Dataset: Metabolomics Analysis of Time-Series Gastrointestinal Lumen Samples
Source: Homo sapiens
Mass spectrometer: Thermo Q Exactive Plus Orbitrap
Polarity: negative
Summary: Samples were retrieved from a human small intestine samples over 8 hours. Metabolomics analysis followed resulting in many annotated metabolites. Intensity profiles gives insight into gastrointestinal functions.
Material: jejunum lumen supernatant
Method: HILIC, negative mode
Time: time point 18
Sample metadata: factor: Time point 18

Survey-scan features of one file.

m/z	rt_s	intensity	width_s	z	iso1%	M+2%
146.981	327	1.3e5	6	-	-	-
589.333	327	1.2e5	4	-	-	-
191.055	327	9.7e4	10	-	-	-
114.023	328	2.0e5	1	-	-	-
98.905	328	7.2e4	17	-	-	-
566.345	328	3.6e5	3	1	28	6
590.345	328	1.1e5	3	-	-	-
165.075	328	7.4e4	3	-	-	-
497.287	328	5.0e5	2	-	-	-
586.313	328	7.9e4	2	1	31	-
160.840	328	2.5e5	5	1	5	103
197.807	328	2.4e5	1	-	-	-
195.809	328	2.1e5	1	-	-	-
199.804	328	1.2e5	1	-	-	-
164.835	328	8.4e4	5	-	-	-
169.832	328	3.4e5	2	-	-	-
167.835	328	2.7e5	2	-	-	-
171.830	328	1.7e5	2	-	-	-
257.818	328	1.5e5	1	-	-	-
255.821	328	1.3e5	1	-	-	-
134.893	329	1.1e5	3	-	-	-
564.328	329	4.1e5	3	1	25	-
498.482	330	4.6e5	1	-	-	-
498.096	330	3.5e5	2	-	-	-
498.355	330	2.4e5	4	-	-	-
495.233	330	1.4e5	1	-	-	-
501.370	330	1.3e5	1	-	-	-
100.932	330	4.9e5	8	-	-	-
499.491	330	1.8e5	4	-	-	-
498.232	330	3.6e5	4	1	36	-
480.277	330	1.1e5	4	-	-	-
115.919	331	1.8e5	11	-	-	-
75.007	331	8.8e4	7	-	-	-
347.170	331	8.1e4	1	-	-	-
499.078	331	1.2e5	3	-	-	-
598.213	331	1.0e5	5	-	-	-
540.330	331	8.9e4	2	-	-	-
65.013	332	2.2e5	9	-	-	-
495.234	332	1.3e5	1	-	-	-
501.368	332	1.2e5	1	-	-	-
